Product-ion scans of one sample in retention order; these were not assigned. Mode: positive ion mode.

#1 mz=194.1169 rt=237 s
mass/charge | I(rel)
--- | ---
74.9312 | 7
89.0592 | 6
116.0369 | 5
133.0856 | 7
135.0426 | 16
136.0444 | 6
149.0165 | 10
152.0357 | 6
168.9364 | 9
180.0588 | 13
187.9499 | 6
191.8330 | 4
194.1143 | 100

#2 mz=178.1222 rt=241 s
mass/charge | I(rel)
--- | ---
96.9385 | 9
119.0523 | 39
129.9844 | 23
131.0032 | 30
132.0030 | 9
149.0098 | 8
149.9961 | 13
168.9925 | 13
178.1201 | 100

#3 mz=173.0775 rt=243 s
mass/charge | I(rel)
--- | ---
84.9598 | 2
102.0378 | 4
108.9141 | 4
122.0199 | 4
130.0578 | 3
131.0675 | 5
131.9255 | 5
149.9367 | 9
150.0149 | 13
169.9896 | 5
173.0789 | 100

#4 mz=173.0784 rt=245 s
mass/charge | I(rel)
--- | ---
78.9954 | 6
104.0086 | 5
108.9674 | 3
114.0469 | 5
132.0033 | 11
134.0101 | 7
144.9639 | 6
149.9395 | 14
150.0100 | 15
151.9540 | 2
167.9494 | 5
169.9413 | 4
173.0769 | 100

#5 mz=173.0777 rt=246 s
mass/charge | I(rel)
--- | ---
130.0632 | 3
131.0317 | 6
131.9284 | 5
132.0029 | 11
133.9293 | 5
138.0443 | 4
143.9906 | 6
146.0473 | 6
149.9394 | 17
150.0141 | 21
150.0466 | 3
151.0202 | 5
170.0001 | 5
173.0771 | 100

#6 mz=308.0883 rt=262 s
mass/charge | I(rel)
--- | ---
77.0432 | 15
80.9461 | 13
95.0305 | 11
151.0345 | 20
164.0455 | 11
165.1579 | 14
167.0324 | 18
214.9893 | 11
221.0727 | 13
225.1167 | 13
230.9690 | 10
238.0300 | 10
247.0054 | 10
249.1463 | 10
253.1992 | 10
255.0848 | 11
261.0319 | 9
265.8028 | 9
274.0891 | 14
285.0279 | 20
285.0743 | 100
286.0645 | 30
286.3339 | 13
286.9496 | 9
303.0788 | 41
303.1742 | 9
306.3080 | 13
308.0856 | 16

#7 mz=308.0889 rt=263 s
mass/charge | I(rel)
--- | ---
99.9878 | 7
129.0410 | 15
133.0870 | 7
140.0665 | 8
158.0793 | 9
158.8968 | 9
183.0458 | 11
214.9648 | 15
223.0061 | 13
226.0175 | 8
233.0619 | 8
239.0249 | 6
243.0371 | 11
261.0306 | 7
262.9688 | 11
267.0577 | 19
274.0903 | 11
275.1400 | 7
285.0723 | 100
286.9347 | 6
287.0860 | 19
292.1118 | 10
303.0343 | 7
303.0850 | 25
304.0776 | 9
305.0814 | 12
308.0870 | 14

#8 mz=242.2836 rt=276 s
mass/charge | I(rel)
--- | ---
80.9478 | 13
115.9743 | 11
132.9473 | 12
177.9501 | 14
180.9871 | 11
200.9347 | 8
201.1894 | 10
221.0238 | 10
223.0477 | 13
224.0518 | 10
227.9308 | 7
236.0444 | 11
242.2810 | 100

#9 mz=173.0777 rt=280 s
mass/charge | I(rel)
--- | ---
90.9035 | 4
122.0188 | 3
130.9650 | 4
130.9883 | 8
131.9314 | 4
132.0041 | 5
132.0393 | 5
142.0825 | 4
145.0481 | 4
149.9385 | 8
149.9597 | 5
150.0118 | 16
162.9684 | 3
169.9494 | 3
173.0774 | 100

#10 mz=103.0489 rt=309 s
mass/charge | I(rel)
--- | ---
79.0190 | 28
83.0712 | 6
85.0264 | 6
88.0227 | 100
91.0274 | 7
96.9016 | 8
97.0282 | 70
97.9919 | 3
100.0304 | 7
103.0487 | 5

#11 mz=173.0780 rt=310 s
mass/charge | I(rel)
--- | ---
74.9294 | 3
90.8966 | 3
115.9485 | 3
116.9973 | 4
130.0634 | 4
130.1411 | 2
131.9301 | 4
132.0003 | 3
132.9299 | 4
148.0045 | 4
149.9395 | 8
150.0150 | 29
154.9327 | 3
157.0725 | 5
161.0548 | 9
168.9572 | 4
173.0781 | 100

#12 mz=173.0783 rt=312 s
mass/charge | I(rel)
--- | ---
101.0687 | 6
114.9454 | 5
130.0670 | 13
130.9866 | 5
131.9294 | 18
132.8862 | 5
133.9253 | 5
149.9409 | 21
150.0118 | 15
156.8918 | 6
171.1104 | 12
173.0781 | 100

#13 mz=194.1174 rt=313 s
mass/charge | I(rel)
--- | ---
109.9304 | 5
117.0881 | 11
126.0862 | 7
133.0850 | 8
135.0429 | 22
136.0412 | 11
149.0130 | 15
154.9917 | 9
164.9802 | 7
170.9661 | 7
194.1191 | 100

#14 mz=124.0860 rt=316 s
mass/charge | I(rel)
--- | ---
88.0230 | 15
113.9642 | 11
121.0348 | 7
124.0847 | 100

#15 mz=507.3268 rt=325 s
mass/charge | I(rel)
--- | ---
82.9450 | 8
185.9668 | 5
206.9655 | 5
225.9674 | 4
259.9730 | 4
277.0087 | 7
285.8670 | 6
301.2030 | 4
333.1291 | 8
340.8401 | 4
360.8640 | 4
384.8354 | 5
386.0204 | 5
387.2692 | 6
396.2869 | 4
403.1903 | 10
432.8830 | 7
436.2459 | 5
443.3881 | 11
450.8875 | 5
453.9759 | 6
454.9135 | 9
462.4920 | 8
488.5726 | 6
504.3668 | 6
505.3330 | 7
505.3693 | 6
507.3301 | 100

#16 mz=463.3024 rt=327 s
mass/charge | I(rel)
--- | ---
80.9449 | 6
150.9994 | 4
186.0162 | 8
225.0548 | 8
225.0918 | 6
268.0125 | 5
270.8583 | 8
301.0909 | 8
311.9234 | 7
326.8793 | 7
329.8148 | 5
343.9625 | 6
354.0577 | 5
365.1519 | 5
387.0591 | 7
391.0955 | 6
396.7304 | 4
420.8167 | 8
424.8130 | 5
425.0634 | 5
444.8317 | 6
444.8850 | 7
453.2015 | 5
458.8688 | 4
460.0141 | 5
460.8918 | 5
461.2887 | 8
463.3020 | 100

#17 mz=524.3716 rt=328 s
mass/charge | I(rel)
--- | ---
88.0129 | 8
173.0100 | 9
184.0731 | 100
190.0361 | 11
236.9681 | 7
270.9811 | 10
316.0759 | 7
325.9156 | 8
327.9446 | 7
341.2967 | 9
346.9997 | 13
387.0118 | 7
389.0555 | 8
395.1774 | 7
428.2579 | 7
429.2694 | 11
434.2671 | 9
435.3844 | 7
439.2711 | 8
449.1665 | 8
468.0687 | 8
477.0289 | 11
480.0240 | 9
498.4926 | 10
498.9964 | 10
506.1420 | 8
507.4954 | 18
524.3758 | 94

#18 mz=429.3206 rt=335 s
mass/charge | I(rel)
--- | ---
166.0478 | 14
168.0328 | 9
179.0535 | 5
224.9369 | 10
240.1529 | 9
242.9187 | 11
263.1350 | 7
263.1575 | 6
278.9268 | 7
317.1864 | 5
342.8726 | 8
369.0436 | 14
375.0242 | 7
375.9606 | 15
385.0869 | 4
404.8738 | 9
414.2650 | 10
427.3107 | 8
429.3170 | 100

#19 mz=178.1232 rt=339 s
mass/charge | I(rel)
--- | ---
119.0455 | 8
136.8790 | 9
167.0276 | 8
178.1204 | 100

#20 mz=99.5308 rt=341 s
mass/charge | I(rel)
--- | ---
87.0037 | 100
96.0081 | 54
98.0010 | 54

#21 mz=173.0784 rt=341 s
mass/charge | I(rel)
--- | ---
116.9667 | 4
131.9276 | 12
132.0047 | 4
147.9790 | 6
149.9406 | 22
150.0119 | 8
150.9920 | 6
153.9553 | 4
154.9762 | 5
155.0681 | 4
155.1116 | 6
173.0774 | 100

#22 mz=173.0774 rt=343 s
mass/charge | I(rel)
--- | ---
90.9017 | 12
98.9761 | 9
130.0598 | 5
131.9294 | 21
132.0057 | 10
133.9194 | 11
149.9393 | 8
149.9571 | 8
150.0143 | 6
173.0790 | 100

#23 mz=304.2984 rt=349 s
mass/charge | I(rel)
--- | ---
80.0454 | 14
115.0733 | 8
130.9897 | 4
192.9504 | 8
199.1617 | 7
203.1470 | 10
205.9779 | 7
208.0619 | 4
210.9004 | 12
212.2350 | 6
233.9137 | 7
265.1378 | 4
269.1799 | 5
282.1805 | 11
283.9084 | 6
302.2968 | 7
304.3005 | 100

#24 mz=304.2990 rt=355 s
mass/charge | I(rel)
--- | ---
197.0103 | 13
212.0262 | 8
225.0289 | 8
231.9770 | 13
236.8954 | 10
258.9232 | 8
264.9731 | 12
280.9901 | 11
286.1321 | 6
287.2252 | 6
296.9451 | 12
297.9340 | 7
304.2988 | 100

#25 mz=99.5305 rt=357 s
mass/charge | I(rel)
--- | ---
87.0090 | 69
88.0214 | 100
96.0047 | 64
97.0106 | 50

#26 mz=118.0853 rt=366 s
mass/charge | I(rel)
--- | ---
103.0149 | 17
118.0864 | 100

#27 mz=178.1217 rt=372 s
mass/charge | I(rel)
--- | ---
91.0520 | 7
119.0510 | 19
152.1091 | 8
166.0147 | 8
173.9406 | 8
178.1243 | 100

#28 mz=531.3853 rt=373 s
mass/charge | I(rel)
--- | ---
116.0694 | 10
183.0352 | 10
194.9388 | 7
241.0098 | 8
243.0502 | 12
245.9652 | 8
250.0891 | 9
268.0074 | 10
277.1008 | 11
290.9379 | 8
345.1204 | 14
364.3670 | 19
366.8434 | 7
394.0341 | 14
410.0835 | 12
413.2760 | 10
419.1133 | 8
420.0477 | 16
422.0967 | 12
423.7756 | 7
439.9799 | 10
443.0123 | 11
472.9508 | 12
483.9613 | 10
488.8581 | 12
498.8598 | 9
529.0045 | 8
531.3852 | 100

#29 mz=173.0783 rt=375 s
mass/charge | I(rel)
--- | ---
131.0302 | 17
133.9352 | 12
139.9968 | 5
148.9774 | 16
149.9425 | 5
150.0080 | 9
151.9398 | 9
167.9542 | 6
168.0224 | 8
168.0363 | 7
173.0775 | 100

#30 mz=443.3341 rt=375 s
mass/charge | I(rel)
--- | ---
136.9291 | 3
194.1767 | 3
207.0355 | 2
264.9778 | 5
278.1143 | 5
316.0552 | 5
321.2098 | 2
327.9083 | 3
335.1995 | 3
388.7957 | 3
389.0651 | 5
401.9608 | 4
412.7505 | 5
416.8562 | 4
418.8820 | 3
441.2758 | 5
443.3360 | 100

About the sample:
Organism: Mus musculus
MS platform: maXis
Study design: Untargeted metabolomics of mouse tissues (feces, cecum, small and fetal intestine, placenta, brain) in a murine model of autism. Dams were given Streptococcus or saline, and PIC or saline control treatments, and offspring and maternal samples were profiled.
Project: CalTech murine model autism study
Repository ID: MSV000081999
